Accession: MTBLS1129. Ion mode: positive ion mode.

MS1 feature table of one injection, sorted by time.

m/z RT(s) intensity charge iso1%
573.142 115 9.3e3 1 25
306.053 116 8.9e3 2 24
367.147 116 2.0e4 1 22
357.248 116 9.4e3 - -
336.069 116 2.8e4 1 12
367.151 116 1.9e4 1 22
617.199 116 1.4e4 1 27
244.165 116 1.3e4 - -
322.187 117 8.5e3 - -
236.070 117 9.3e3 - -
240.102 118 2.1e4 - -
250.093 118 2.6e4 - -
488.232 118 2.4e4 1 18
574.128 118 8.7e3 - -
346.964 118 8.5e3 2 35
305.086 119 4.3e4 1 11
364.873 120 4.8e4 3 56
403.883 120 1.1e4 3 59
303.167 120 1.1e4 - -
546.805 120 8.7e3 - -
232.927 121 1.1e5 - -
298.042 121 9.5e4 - -
279.094 121 7.6e4 1 18
173.130 121 4.8e4 - -
241.978 121 4.4e4 - -
316.051 121 3.4e4 - -
88.951 121 3.0e4 - -
198.939 121 2.2e4 - -
318.874 121 1.2e4 - -
77.037 121 9.6e3 - -
151.034 121 9.5e3 - -
231.907 121 9.2e3 - -
259.987 121 8.8e3 - -
219.132 121 1.1e4 - -
273.955 121 9.8e3 - -
255.942 122 1.2e4 - -
470.739 122 5.6e4 1 12
427.225 122 1.6e4 2 48
326.809 122 8.4e3 3 56
348.103 122 1.0e5 1 11
472.239 123 1.5e4 1 20
273.058 123 9.3e3 - -
302.168 123 8.7e3 - -
295.127 124 6.4e4 1 14
402.212 124 1.1e4 2 44
286.175 124 9.1e3 - -
365.238 124 8.6e3 - -
360.199 125 9.1e3 - -
513.093 125 1.5e4 1 19
172.309 126 4.1e4 - -
316.187 126 1.1e4 1 21
220.117 127 2.1e4 - -
230.141 127 8.1e4 1 13
281.147 128 1.1e4 - -
384.115 128 9.4e4 1 14
334.112 128 1.9e4 - -
252.071 128 1.8e4 - -
273.955 129 8.8e3 - -
475.733 129 1.9e4 2 53
247.128 129 1.8e4 - -
120.080 129 2.7e4 1 9
223.105 129 1.6e4 - -
232.154 130 3.2e4 1 15
243.133 131 2.8e4 - -
255.942 131 1.2e4 - -
207.110 132 1.1e4 - -
139.018 132 9.8e3 - -
203.067 133 9.3e3 - -
232.154 133 8.0e4 1 10
334.158 133 6.4e4 1 13
417.244 133 3.6e4 1 21
297.169 133 1.7e4 2 28
365.209 134 9.4e4 2 32
472.757 134 1.9e4 2 48
517.262 134 1.4e4 - -
384.183 134 1.0e4 2 39
302.195 134 4.3e4 1 17
391.227 135 1.2e5 3 55
586.335 135 2.2e4 2 52
457.906 135 1.2e4 3 76
403.879 135 1.1e4 3 60
480.259 135 1.0e4 2 47
229.155 136 2.0e4 - -
520.274 136 3.4e4 2 52
347.187 136 3.2e4 3 57
229.152 136 2.0e4 - -
359.833 136 1.3e4 3 48
142.976 136 2.7e4 - -
128.951 136 1.5e4 - -
341.183 136 8.5e3 3 52
181.072 137 1.9e4 - -
253.118 137 1.3e4 - -
385.685 137 9.4e3 - -
500.926 137 5.3e4 3 80
415.736 137 2.0e4 2 43
340.683 137 1.7e4 - -
370.864 137 1.6e4 3 59
555.792 137 1.5e4 2 46
534.608 137 1.5e4 3 90
385.433 137 1.3e4 2 35
